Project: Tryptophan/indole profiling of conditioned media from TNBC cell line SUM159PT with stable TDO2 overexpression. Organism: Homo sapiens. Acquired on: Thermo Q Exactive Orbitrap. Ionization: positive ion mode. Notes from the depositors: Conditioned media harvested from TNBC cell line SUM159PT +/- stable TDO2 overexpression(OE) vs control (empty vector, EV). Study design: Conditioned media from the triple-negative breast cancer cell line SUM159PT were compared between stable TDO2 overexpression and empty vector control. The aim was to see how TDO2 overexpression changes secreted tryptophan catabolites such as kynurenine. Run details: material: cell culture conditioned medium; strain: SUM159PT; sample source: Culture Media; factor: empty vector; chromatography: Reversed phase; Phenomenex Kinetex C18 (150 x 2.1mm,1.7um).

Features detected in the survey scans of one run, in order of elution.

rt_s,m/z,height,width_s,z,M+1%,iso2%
78,160.097,1.6e4,4,-,-,-
78,118.090,1.2e4,7,-,-,-
78,118.122,1.1e4,3,-,-,-
79,215.048,3.9e4,2,-,-,-
79,113.096,1.5e4,8,-,-,-
79,205.086,1.4e4,9,-,-,-
79,95.048,1.2e4,5,-,-,-
79,83.536,1.0e5,24,-,-,-
79,159.077,1.5e4,2,-,-,-
80,164.920,2.0e4,17,-,-,-
80,263.096,1.9e4,2,-,-,-
80,110.522,1.6e5,2,-,-,-
80,159.065,2.9e4,3,-,-,-
80,160.006,2.6e4,3,-,-,-
80,150.027,1.7e4,19,-,-,-
80,167.977,1.3e5,43,-,-,-
80,102.037,2.1e4,3,-,-,-
80,91.524,1.8e4,19,-,-,-
80,184.961,1.5e4,9,-,-,-
80,88.525,1.5e4,5,-,-,-
80,101.509,1.4e4,8,-,-,-
80,154.997,1.2e4,2,-,-,-
81,120.024,4.4e5,40,-,-,-
81,171.993,2.7e5,49,-,-,-
81,151.035,2.4e5,43,-,-,-
81,143.997,1.9e5,43,-,-,-
81,138.986,1.2e5,43,-,-,-
81,111.984,9.5e4,29,-,-,-
81,272.160,7.9e4,5,-,-,-
81,100.024,7.4e4,46,-,-,-
81,162.002,3.3e4,43,-,-,-
81,102.970,2.8e4,27,-,-,-
81,164.995,2.5e4,22,-,-,-
81,140.962,2.4e4,15,-,-,-
81,96.044,1.8e4,21,-,-,-
81,192.061,1.7e4,5,-,-,-
81,156.102,1.7e4,16,-,-,-
81,136.112,1.5e4,9,-,-,-
81,126.955,1.5e4,8,-,-,-
81,165.091,1.5e4,12,-,-,-
81,200.991,1.3e4,9,-,-,-
81,328.139,1.4e5,4,1,16,-
81,263.069,6.9e4,2,-,-,-
81,153.127,2.3e4,39,-,-,-
81,500.246,2.1e4,2,-,-,-
81,185.153,2.0e4,20,-,-,-
82,110.522,1.6e5,2,-,-,-
82,219.134,5.6e4,2,-,-,-
82,155.070,1.7e4,16,-,-,-
82,211.107,2.0e5,2,-,-,-
82,111.080,1.5e4,20,-,-,-
82,93.070,6.2e4,1,-,-,-
82,111.541,6.0e4,4,-,-,-
82,210.024,3.9e4,5,-,-,-
82,90.008,3.4e4,2,-,-,-
82,91.542,3.1e4,16,-,-,-
82,113.035,2.3e4,2,-,-,-
83,250.038,1.1e5,2,-,-,-
83,227.982,1.1e5,46,-,-,-
83,266.011,9.0e4,2,-,-,-
83,281.026,7.9e4,4,-,-,-
83,132.004,6.9e4,11,-,-,-
83,122.019,6.8e4,44,-,-,-
83,180.990,5.9e4,28,-,-,-
83,255.231,5.9e4,32,-,-,-
83,95.049,5.7e4,1,-,-,-
83,114.971,5.4e4,5,-,-,-
83,124.041,5.2e4,3,-,-,-
83,84.960,4.9e4,43,-,-,-
83,157.083,4.7e4,3,-,-,-
83,89.008,4.2e4,2,-,-,-
83,198.001,4.1e4,36,-,-,-
83,236.938,3.7e4,24,-,-,-
83,74.023,3.6e4,1,-,-,-
83,154.967,3.4e4,7,-,-,-
83,261.088,3.4e4,2,-,-,-
83,146.060,3.2e4,2,-,-,-
83,173.117,3.2e4,7,-,-,-
83,219.047,3.2e4,11,-,-,-
83,511.087,2.8e4,1,-,-,-
83,310.128,2.8e4,3,-,-,-
83,288.948,2.7e4,14,-,-,-
83,96.961,2.6e4,10,-,-,-
83,112.520,2.5e4,3,-,-,-
83,135.101,2.4e4,8,-,-,-
83,169.997,2.3e4,10,-,-,-
83,135.117,2.2e4,24,-,-,-
83,99.092,2.0e4,31,-,-,-
83,193.989,2.0e4,32,-,-,-
83,153.998,1.9e4,39,-,-,-
83,86.079,1.9e4,20,-,-,-
83,188.068,4.6e5,2,-,-,-
83,167.084,4.3e5,2,-,-,-
83,70.013,3.4e5,3,-,-,-
83,144.081,2.8e5,2,-,-,-
83,107.049,2.6e5,2,-,-,-
83,121.078,2.0e5,2,-,-,-
83,91.054,1.9e5,2,-,-,-
83,190.086,1.9e5,2,-,-,-
83,77.038,1.8e5,2,-,-,-
83,99.014,1.6e5,30,-,-,-
83,130.966,1.5e5,40,-,-,-
83,113.071,1.4e5,61,-,-,-
83,192.065,1.4e5,2,-,-,-
83,93.070,1.4e5,1,-,-,-
83,139.988,1.3e5,1,-,-,-
83,210.050,1.3e5,2,-,-,-
83,119.073,1.0e5,2,-,-,-
83,79.054,9.7e4,2,-,-,-
83,121.065,8.7e4,2,-,-,-
83,92.522,7.5e4,18,-,-,-
83,148.075,7.1e4,2,-,-,-
83,116.966,6.5e4,30,-,-,-
83,179.093,6.2e4,26,-,-,-
83,100.050,5.7e4,49,-,-,-
83,104.062,4.5e4,2,-,-,-
83,119.081,4.4e4,38,-,-,-
83,164.136,3.8e4,47,-,-,-
83,114.964,3.6e4,32,-,-,-
83,100.087,3.2e4,33,-,-,-
83,88.509,3.1e4,3,-,-,-
83,197.992,2.9e4,11,-,-,-
83,189.997,2.6e4,18,-,-,-
83,145.097,2.5e4,6,-,-,-
83,255.982,2.4e4,2,-,-,-
83,171.138,2.3e4,11,-,-,-
83,150.996,2.1e4,5,-,-,-
83,241.216,2.0e4,40,-,-,-
83,133.927,1.8e4,4,-,-,-
83,130.097,1.8e4,29,-,-,-
83,123.117,1.6e4,26,-,-,-
83,209.092,5.7e5,2,1,10,-
83,137.987,2.8e5,25,-,-,-
83,190.993,2.3e5,38,-,-,-
83,102.013,1.6e5,36,-,-,-
83,91.028,1.6e5,43,-,-,-
83,176.013,1.4e5,34,-,-,-
83,94.546,9.9e4,9,-,-,-
83,141.979,8.7e4,40,-,-,-
83,156.966,5.6e4,23,-,-,-
83,207.985,5.3e4,27,-,-,-
83,110.009,4.0e4,11,-,-,-
83,151.950,3.9e4,46,-,-,-
83,143.081,3.5e4,2,-,-,-
83,139.963,3.2e4,26,-,-,-
83,153.948,3.1e4,32,-,-,-
83,152.036,2.8e4,32,-,-,-
83,195.138,2.8e4,27,-,-,-
83,132.048,2.7e4,6,-,-,-
83,208.190,2.6e4,8,-,-,-
83,163.998,2.6e4,24,-,-,-
83,121.971,2.5e4,6,-,-,-
83,182.962,2.5e4,7,-,-,-
83,140.995,2.5e4,4,-,-,-
83,157.086,2.4e4,21,-,-,-
83,98.955,2.4e4,21,-,-,-
83,167.963,2.3e4,34,-,-,-
83,97.969,2.2e4,4,-,-,-
83,126.989,1.7e4,12,-,-,-
83,137.082,1.5e4,7,-,-,-
84,139.050,1.3e5,5,-,-,-
84,150.014,9.6e4,43,-,-,-
84,140.982,9.2e4,42,-,-,-
84,114.967,4.7e4,29,-,-,-
84,82.014,4.6e4,39,-,-,-
84,391.284,4.2e4,45,-,-,-
84,82.022,3.3e4,4,-,-,-
84,112.076,2.2e4,35,-,-,-
84,112.087,2.0e4,36,-,-,-
84,111.968,7.5e4,38,-,-,-
84,71.029,3.6e4,7,-,-,-
84,153.055,3.3e4,41,-,-,-
84,217.959,3.2e4,30,-,-,-
84,183.138,2.2e4,6,-,-,-
84,211.169,1.9e4,39,-,-,-
84,269.283,1.7e4,14,-,-,-
84,79.018,5.4e5,51,-,-,-
84,116.002,5.8e4,41,-,-,-
84,316.096,4.1e4,2,-,-,-
84,185.023,2.5e4,15,-,-,-
84,235.169,2.4e4,15,-,-,-
84,148.097,1.9e4,9,-,-,-
84,155.974,1.7e4,14,-,-,-
84,121.966,1.6e4,12,-,-,-
84,125.964,1.6e4,3,-,-,-
85,246.144,4.9e5,2,1,10,-
85,229.118,3.0e4,2,-,-,-
85,301.474,2.1e4,14,-,-,-
85,87.080,1.9e4,38,-,-,-
85,156.984,1.7e4,13,-,-,-
85,201.008,1.3e4,5,-,-,-
85,83.038,8.5e4,46,-,-,-
85,103.095,1.7e4,13,-,-,-
85,92.071,1.3e4,3,-,-,-
86,88.023,3.0e5,15,-,-,-
86,98.509,1.2e4,12,-,-,-
86,367.991,1.2e4,5,-,-,-
86,261.053,5.0e4,4,-,-,-
86,124.059,1.6e4,4,-,-,-
86,215.016,1.4e4,3,-,-,-
